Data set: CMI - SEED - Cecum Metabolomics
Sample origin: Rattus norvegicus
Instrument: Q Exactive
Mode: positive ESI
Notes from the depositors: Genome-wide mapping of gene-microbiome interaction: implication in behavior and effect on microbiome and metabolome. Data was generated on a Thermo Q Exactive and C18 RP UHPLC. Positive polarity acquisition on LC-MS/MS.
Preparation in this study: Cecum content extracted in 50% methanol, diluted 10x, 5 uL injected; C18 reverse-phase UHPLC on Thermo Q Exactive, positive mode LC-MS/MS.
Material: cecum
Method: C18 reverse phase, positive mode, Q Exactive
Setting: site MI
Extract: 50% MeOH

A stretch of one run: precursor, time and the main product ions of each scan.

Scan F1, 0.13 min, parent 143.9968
(122.0192 0.38) / (121.9661 0.07) / (120.0235 0.37) / (102.9698 0.13) / (102.9481 0.05) / (102.0131 0.02) / (97.0074 0.12) / (84.9598 1.00)

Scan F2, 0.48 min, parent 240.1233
(240.1214 1.00) / (222.1122 0.44) / (140.0708 0.40) / (140.0347 0.16) / (122.0597 0.37) / (102.0917 0.26) / (101.0596 0.49) / (84.0812 0.24) /
(58.0657 0.18) / (55.0549 0.23)

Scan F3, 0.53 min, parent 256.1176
(256.1153 1.00) / (210.1121 0.27) / (192.1015 0.07) / (156.0656 0.06) / (140.0691 0.05) / (138.0555 0.05) / (126.0547 0.20) / (112.0757 0.05) /
(111.0440 0.05) / (101.0595 0.06)

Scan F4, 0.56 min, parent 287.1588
(287.1599 1.00) / (174.1137 0.07) / (153.1744 0.05) / (114.0663 0.12) / (108.1371 0.04) / (101.0597 0.06) / (84.0810 0.07) / (79.0820 0.05) /
(70.0654 0.07) / (52.9263 0.04)

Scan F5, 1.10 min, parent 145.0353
(122.0191 1.00) / (121.9661 0.12) / (118.0649 0.07) / (104.0087 0.02) / (102.9698 0.03) / (97.0074 0.08) / (84.9596 0.24) / (62.9292 0.02) /
(60.9869 0.02) / (56.9652 0.02)

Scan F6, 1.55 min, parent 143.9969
(122.0192 0.54) / (121.9659 0.07) / (120.9805 0.03) / (120.0236 0.46) / (117.0698 0.06) / (102.9703 0.16) / (102.0132 0.02) / (97.0078 0.16) /
(84.9598 1.00) / (78.9971 0.03)

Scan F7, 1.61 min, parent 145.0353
(122.0193 1.00) / (121.9663 0.12) / (102.9700 0.02) / (97.0075 0.07) / (84.9598 0.19)

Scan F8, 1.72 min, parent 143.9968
(122.0192 0.59) / (121.9659 0.08) / (120.9810 0.04) / (120.0236 0.36) / (117.0697 0.02) / (102.9702 0.14) / (102.0129 0.03) / (97.0077 0.15) /
(84.9598 1.00)

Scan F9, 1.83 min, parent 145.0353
(122.0192 1.00) / (121.9660 0.13) / (102.9700 0.02) / (97.0078 0.06) / (84.9597 0.19)

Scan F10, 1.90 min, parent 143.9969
(122.0192 0.55) / (121.9662 0.09) / (120.9806 0.04) / (120.0236 0.50) / (102.9704 0.18) / (102.0130 0.06) / (97.0076 0.20) / (84.9598 1.00) /
(78.9971 0.03)

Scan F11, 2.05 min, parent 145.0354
(122.0193 1.00) / (121.9665 0.15) / (102.9704 0.03) / (97.0078 0.09) / (84.9597 0.15)

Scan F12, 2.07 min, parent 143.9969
(122.0192 0.67) / (121.9662 0.12) / (120.9810 0.07) / (120.0236 0.58) / (102.9706 0.17) / (102.0127 0.06) / (97.0076 0.18) / (84.9598 1.00) /
(78.9975 0.06) / (60.9871 0.02)

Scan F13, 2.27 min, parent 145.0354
(122.0192 1.00) / (121.9662 0.21) / (104.0089 0.02) / (97.0077 0.09) / (84.9598 0.15) / (78.9972 0.03) / (62.9294 0.03)

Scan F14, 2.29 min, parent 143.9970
(122.0192 0.77) / (121.9663 0.15) / (120.0236 0.69) / (102.9704 0.13) / (102.0129 0.07) / (98.0603 0.02) / (97.0076 0.25) / (84.9598 1.00) /
(78.9973 0.03) / (62.9295 0.03)

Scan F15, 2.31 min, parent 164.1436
(164.1434 1.00) / (145.0641 0.02) / (140.9830 0.02) / (140.9722 0.03) / (136.0760 0.15) / (118.0346 0.02) / (100.0245 0.03) / (54.0712 0.02)

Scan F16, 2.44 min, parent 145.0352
(122.0191 1.00) / (121.9660 0.15) / (104.0087 0.04) / (97.0076 0.07) / (84.9597 0.14)

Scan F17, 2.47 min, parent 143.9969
(122.0191 0.75) / (121.9660 0.21) / (120.9650 0.03) / (120.0235 0.70) / (102.9703 0.16) / (102.0129 0.09) / (97.0075 0.28) / (84.9597 1.00) /
(78.9970 0.09) / (60.9869 0.03)

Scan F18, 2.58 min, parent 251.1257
(251.1251 1.00) / (232.9283 0.06) / (150.1262 0.06)

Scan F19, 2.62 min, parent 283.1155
(283.1154 1.00) / (242.2473 0.05) / (237.1966 0.07) / (219.1835 0.06) / (181.8196 0.06) / (114.9511 0.07) / (102.8506 0.05) / (84.0811 0.12) /
(82.0651 0.11) / (53.0195 0.04)

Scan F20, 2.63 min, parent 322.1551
(322.1555 1.00) / (277.1552 0.09) / (259.7640 0.06) / (222.1028 0.88) / (221.9470 0.06) / (176.0715 0.34) / (119.9219 0.06) / (110.0380 0.05) /
(84.0808 0.79)

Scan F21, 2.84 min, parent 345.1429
(345.1424 1.00) / (338.9634 0.06) / (222.2096 0.05) / (204.0639 0.40) / (201.0768 0.05) / (193.8492 0.05) / (156.1579 0.05) / (110.8873 0.04) /
(72.0811 0.05)

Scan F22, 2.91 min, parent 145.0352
(122.0191 1.00) / (121.9661 0.26) / (117.0696 0.02) / (104.0085 0.04) / (103.9556 0.02) / (97.0074 0.10) / (84.9596 0.09) / (62.9296 0.02)

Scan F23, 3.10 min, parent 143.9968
(122.0191 1.00) / (121.9660 0.36) / (120.0235 0.92) / (103.9558 0.04) / (102.9705 0.15) / (102.0129 0.04) / (97.0075 0.28) / (84.9597 0.86) /
(78.9974 0.07) / (62.9296 0.03)

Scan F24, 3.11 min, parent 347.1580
(347.1581 1.00) / (204.0629 0.33) / (163.8663 0.07) / (107.9235 0.06) / (102.0550 0.10) / (78.9685 0.06) / (78.0205 0.06)

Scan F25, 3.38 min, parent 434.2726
(434.2723 1.00) / (154.0683 0.10) / (110.0963 0.05) / (91.0547 0.04)

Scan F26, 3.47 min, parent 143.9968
(122.0191 1.00) / (121.9661 0.41) / (120.9809 0.04) / (120.0235 0.71) / (102.9703 0.12) / (102.0133 0.04) / (97.0076 0.24) / (84.9598 0.77) /
(78.9971 0.06) / (62.9294 0.07)

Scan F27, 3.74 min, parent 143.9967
(122.0191 1.00) / (121.9660 0.38) / (120.0235 0.57) / (102.9701 0.13) / (102.0127 0.04) / (97.0075 0.23) / (84.9597 0.79) / (78.9972 0.03) /
(62.9294 0.08) / (60.9580 0.03)

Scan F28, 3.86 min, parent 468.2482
(468.2491 0.21) / (345.1776 0.12) / (344.1728 1.00) / (343.1659 0.32) / (285.1581 0.15) / (271.1432 0.03) / (225.1399 0.02) / (164.0709 0.07)

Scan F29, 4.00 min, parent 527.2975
(527.2965 1.00) / (331.0799 0.10) / (180.2221 0.08) / (171.8769 0.07) / (83.8674 0.06) / (56.0333 0.06) / (55.9146 0.05)

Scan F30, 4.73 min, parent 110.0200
(96.0093 0.07) / (87.0041 1.00) / (81.0700 0.03) / (77.9990 0.13) / (69.0451 0.03) / (67.0545 0.19) / (55.0547 0.03)

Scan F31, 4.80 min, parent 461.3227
(461.3246 1.00) / (444.2914 0.22) / (426.2803 0.13) / (335.2371 0.28) / (317.2264 0.12) / (235.1481 0.09) / (227.1431 0.14) / (209.1326 0.13) /
(92.0528 0.25) / (75.0265 0.86)

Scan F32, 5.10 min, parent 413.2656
(413.2660 1.00) / (373.2346 0.12)

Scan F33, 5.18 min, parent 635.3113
(607.7496 0.08) / (367.1532 0.12) / (349.1430 1.00) / (331.1351 0.10) / (272.9286 0.07) / (224.0590 0.12) / (64.9114 0.06) / (60.0136 0.07) /
(57.0311 0.06)

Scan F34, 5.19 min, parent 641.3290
(374.3144 0.06) / (337.1501 0.61) / (315.1680 0.08) / (224.0660 1.00) / (212.0656 0.33) / (145.1898 0.05) / (90.8677 0.06)

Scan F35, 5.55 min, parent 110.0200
(96.0092 0.10) / (87.0041 1.00) / (81.0703 0.03) / (77.9989 0.12) / (72.9374 0.05) / (67.0545 0.06)

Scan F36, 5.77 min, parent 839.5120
(768.6644 0.04) / (598.7997 0.04) / (515.0050 0.04) / (430.2114 0.05) / (429.2085 0.93) / (427.1926 0.07) / (412.2008 0.21) / (411.1979 1.00) /
(409.1835 0.15) / (63.0264 0.04)

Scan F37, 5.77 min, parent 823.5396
(502.5948 0.06) / (467.2688 0.22) / (450.2603 0.19) / (449.2577 1.00) / (432.2456 0.09) / (431.2473 0.75) / (413.2349 0.55) / (386.3931 0.06) /
(207.9827 0.06) / (169.1161 0.06)

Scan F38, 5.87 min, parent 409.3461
(409.3493 1.00) / (201.1637 0.69) / (161.1327 0.41) / (149.1324 0.40) / (147.1169 0.42) / (121.1014 0.45) / (119.0856 0.52) / (109.1012 0.48) /
(107.0855 0.49) / (95.0853 0.72)

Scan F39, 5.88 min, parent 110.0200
(96.0092 0.11) / (87.0041 1.00) / (81.0700 0.04) / (77.9988 0.11) / (72.9373 0.04) / (67.0545 0.10)

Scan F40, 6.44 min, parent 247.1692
(247.1671 0.57) / (202.1686 0.08) / (201.1634 1.00) / (173.1329 0.13) / (159.1166 0.43) / (145.1012 0.43) / (121.1008 0.10) / (119.0855 0.38) /
(107.0855 0.23) / (95.0853 0.08)

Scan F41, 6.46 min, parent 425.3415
(425.3439 1.00) / (175.1485 0.44) / (161.1325 0.45) / (133.1012 0.42) / (121.1014 0.50) / (119.0857 0.48) / (109.1013 0.42) / (107.0856 0.40) /
(97.0647 0.52) / (95.0855 0.60)

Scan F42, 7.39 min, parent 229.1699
(229.1699 1.00) / (93.9106 0.02)

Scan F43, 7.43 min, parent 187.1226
(187.1228 1.00) / (145.1008 0.02) / (122.9643 0.07) / (94.9789 0.02) / (88.0212 0.14)

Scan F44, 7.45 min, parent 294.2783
(294.2789 1.00) / (244.9835 0.05) / (239.9344 0.05) / (90.9767 0.07) / (66.0926 0.04)

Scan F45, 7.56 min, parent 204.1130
(162.1274 0.04) / (154.9900 0.08) / (131.9741 0.38) / (113.9636 1.00) / (72.9371 0.08)

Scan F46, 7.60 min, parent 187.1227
(187.1226 1.00) / (122.9642 0.04) / (88.0215 0.12) / (83.0847 0.02)

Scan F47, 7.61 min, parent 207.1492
(207.1494 0.59) / (184.0019 0.09) / (148.1123 0.19) / (143.9965 0.15) / (133.9744 0.27) / (125.9860 0.05) / (115.9640 1.00) / (103.9542 0.03) /
(102.9703 0.05) / (84.9597 0.50)

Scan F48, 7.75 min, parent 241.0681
(241.0699 0.99) / (192.1071 0.86) / (161.1462 1.00) / (145.9408 0.86) / (145.0654 0.80) / (107.8755 0.94)

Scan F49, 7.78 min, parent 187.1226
(187.1225 1.00) / (162.2065 0.02) / (122.9640 0.09) / (98.0067 0.01) / (88.0215 0.11) / (83.0856 0.02) / (73.0972 0.01)

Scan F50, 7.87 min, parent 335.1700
(335.1658 1.00) / (333.1508 0.21) / (331.1347 0.08) / (72.9376 0.06) / (55.9348 0.04)

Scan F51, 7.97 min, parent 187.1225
(187.1225 1.00) / (172.0993 0.01) / (145.9803 0.01) / (143.0840 0.01) / (122.9643 0.06) / (99.8535 0.01) / (88.0213 0.08) / (83.9295 0.01) /
(83.0852 0.01) / (69.9673 0.01)

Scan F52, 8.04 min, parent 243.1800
(239.2237 0.91) / (181.1054 1.00) / (172.8021 0.89) / (166.8749 0.85) / (128.0574 0.75) / (55.9451 0.64)

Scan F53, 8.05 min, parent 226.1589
(226.1590 1.00) / (214.8400 0.05) / (165.9191 0.05) / (91.0540 0.07) / (90.9765 0.43)

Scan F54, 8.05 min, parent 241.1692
(241.1702 1.00) / (221.1053 0.05) / (181.0474 0.05) / (97.0235 0.05)

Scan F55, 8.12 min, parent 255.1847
(255.1854 1.00) / (88.1138 0.05) / (79.9412 0.05) / (74.9547 0.05)

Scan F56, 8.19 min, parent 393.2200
(347.1884 0.33) / (330.1791 0.08) / (329.1772 1.00) / (311.1657 0.09) / (309.1516 0.21) / (307.1353 0.07) / (267.8922 0.06) / (239.1606 0.06) /
(197.1051 0.06) / (122.0843 0.06)

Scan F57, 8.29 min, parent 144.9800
(144.9819 0.04) / (121.9660 1.00) / (120.9648 0.02) / (103.9555 0.14) / (62.9294 0.20)

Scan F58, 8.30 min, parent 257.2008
(257.2009 1.00) / (173.9883 0.07) / (119.0862 0.05) / (77.9877 0.04) / (64.0197 0.04)

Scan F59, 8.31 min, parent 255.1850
(255.1861 1.00) / (123.1181 0.05) / (69.9189 0.04)

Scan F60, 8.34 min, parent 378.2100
(356.1950 0.05) / (355.1926 0.70) / (338.1866 0.09) / (337.1821 1.00) / (335.1674 0.43) / (334.1526 0.04) / (333.1512 0.09) / (128.9635 0.05) /
(90.9475 0.04)

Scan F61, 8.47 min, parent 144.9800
(144.9823 0.03) / (121.9661 1.00) / (103.9555 0.13) / (62.9294 0.20)

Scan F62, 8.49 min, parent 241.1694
(241.1695 1.00) / (91.0541 0.03)

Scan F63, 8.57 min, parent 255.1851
(255.1856 1.00) / (219.1124 0.04) / (80.9479 0.04)

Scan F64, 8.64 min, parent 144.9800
(144.9820 0.04) / (121.9660 1.00) / (103.9556 0.12) / (62.9294 0.18)

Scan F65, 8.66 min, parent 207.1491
(207.1491 0.61) / (184.0014 0.12) / (165.9912 0.04) / (165.1133 0.03) / (162.1276 0.03) / (148.1121 0.25) / (133.9746 0.30) / (116.9715 0.03) /
(115.9640 1.00) / (106.0652 0.03)

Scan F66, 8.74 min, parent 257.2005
(257.2008 1.00) / (198.1267 0.03) / (197.8167 0.03) / (173.9892 0.04) / (133.9458 0.03) / (87.9771 0.04)

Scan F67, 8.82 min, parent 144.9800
(144.9820 0.04) / (121.9660 1.00) / (103.9554 0.12) / (62.9294 0.19)

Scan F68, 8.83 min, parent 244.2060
(244.2085 1.00) / (240.1074 0.06) / (201.1399 0.06) / (184.1783 0.05) / (149.9008 0.05) / (144.9662 0.06) / (82.9770 0.06)

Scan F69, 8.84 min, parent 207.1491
(207.1492 0.70) / (184.0017 0.08) / (165.9908 0.03) / (165.1138 0.03) / (149.0600 0.03) / (148.1117 0.19) / (133.9744 0.28) / (122.0958 0.03) /
(115.9640 1.00) / (108.0809 0.03)

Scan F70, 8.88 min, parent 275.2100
(275.2489 0.41) / (275.2115 1.00) / (275.1526 0.06) / (274.2756 0.11) / (274.2509 0.08)

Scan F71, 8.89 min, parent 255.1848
(255.2849 0.03) / (255.1852 1.00) / (255.1589 0.05) / (254.1903 0.14)

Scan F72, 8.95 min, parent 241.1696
(241.1698 1.00) / (211.1219 0.02)

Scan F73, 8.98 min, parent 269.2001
(269.2014 1.00) / (242.8410 0.03) / (164.8766 0.03) / (90.0640 0.03)

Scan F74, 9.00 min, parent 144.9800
(144.9820 0.05) / (121.9661 1.00) / (120.9649 0.03) / (103.9555 0.14) / (62.9294 0.20)

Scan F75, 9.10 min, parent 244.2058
(244.2075 1.00) / (228.2130 0.05) / (128.9865 0.04)

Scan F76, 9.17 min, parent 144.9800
(144.9821 0.04) / (121.9661 1.00) / (120.9650 0.03) / (103.9555 0.13) / (62.9294 0.21)

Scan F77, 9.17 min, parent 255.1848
(255.1856 1.00) / (213.8901 0.02) / (208.8836 0.02) / (145.8840 0.02) / (109.1341 0.02) / (102.9445 0.02)

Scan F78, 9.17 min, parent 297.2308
(297.2321 1.00) / (233.9009 0.22) / (198.6550 0.06) / (139.6362 0.05) / (114.4775 0.05) / (92.7000 0.05) / (76.1501 0.06) / (67.6482 0.05) /
(66.8759 0.05) / (63.8732 0.04)

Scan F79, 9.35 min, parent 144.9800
(144.9822 0.05) / (121.9661 1.00) / (103.9555 0.12) / (62.9294 0.18)

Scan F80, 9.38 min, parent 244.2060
(244.2075 1.00) / (168.9178 0.07) / (122.0471 0.06) / (115.0118 0.07)

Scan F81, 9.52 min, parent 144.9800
(144.9822 0.04) / (121.9661 1.00) / (120.9649 0.04) / (103.9556 0.16) / (62.9294 0.21)

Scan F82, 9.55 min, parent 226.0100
(98.1069 0.85) / (80.9984 1.00) / (63.9309 0.84)

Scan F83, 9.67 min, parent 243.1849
(243.1854 1.00) / (233.9006 0.06) / (116.9977 0.05) / (71.0182 0.05)

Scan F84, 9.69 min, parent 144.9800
(144.9821 0.03) / (121.9662 1.00) / (120.9650 0.03) / (103.9556 0.13) / (62.9295 0.18)

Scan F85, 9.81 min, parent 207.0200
(184.0018 0.10) / (165.9909 0.07) / (156.9906 0.03) / (133.9745 0.29) / (116.9722 0.02) / (115.9640 1.00)

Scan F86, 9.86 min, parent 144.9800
(144.9822 0.04) / (121.9662 1.00) / (120.9651 0.04) / (103.9556 0.12) / (62.9295 0.18)

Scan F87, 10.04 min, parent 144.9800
(121.9661 1.00) / (103.9555 0.15) / (62.9295 0.18)

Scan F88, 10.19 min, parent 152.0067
(97.0092 0.18) / (88.0044 1.00) / (71.0895 0.17) / (68.0498 0.28) / (64.9594 0.16) / (52.9366 0.16)

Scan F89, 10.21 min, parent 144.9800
(144.9818 0.04) / (121.9662 1.00) / (103.9556 0.13) / (62.9295 0.21)

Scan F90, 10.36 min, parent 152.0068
(122.1403 0.10) / (117.8719 0.10) / (115.9643 0.17) / (109.0919 0.10) / (97.0095 0.22) / (89.0021 0.13) / (88.0042 1.00) / (70.9386 0.09) /
(68.0499 0.13) / (51.0004 0.08)

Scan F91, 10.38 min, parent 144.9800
(121.9662 1.00) / (103.9553 0.13) / (62.9295 0.19)

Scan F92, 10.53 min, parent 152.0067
(108.5177 0.07) / (106.6635 0.04) / (100.5100 0.20) / (99.5122 1.00) / (97.0095 0.19) / (93.4250 0.04) / (88.0042 0.39) / (83.1511 0.04) /
(66.1323 0.03) / (55.3275 0.03)

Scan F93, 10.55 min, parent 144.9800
(144.9823 0.03) / (121.9661 1.00) / (103.9556 0.15) / (62.9295 0.17)

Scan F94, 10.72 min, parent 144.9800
(121.9661 1.00) / (103.9556 0.10) / (62.9294 0.22)

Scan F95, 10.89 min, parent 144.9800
(121.9662 1.00) / (103.9555 0.18) / (62.9295 0.18)

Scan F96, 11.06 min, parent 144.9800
(144.9822 0.03) / (121.9661 1.00) / (103.9556 0.13) / (62.9294 0.16)

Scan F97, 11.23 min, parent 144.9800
(144.9822 0.03) / (121.9661 1.00) / (103.9557 0.16) / (62.9294 0.25) / (59.0418 0.02)

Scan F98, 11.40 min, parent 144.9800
(139.9404 0.03) / (121.9661 1.00) / (103.9558 0.12) / (67.0938 0.02) / (62.9296 0.20)

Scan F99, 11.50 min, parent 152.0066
(98.0071 0.19) / (97.0096 0.59) / (89.0020 0.20) / (88.0043 1.00) / (56.0082 0.08)

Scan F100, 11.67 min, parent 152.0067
(118.9970 0.15) / (100.0135 0.14) / (97.0097 0.29) / (88.0044 1.00) / (72.9692 0.12) / (50.0413 0.12)
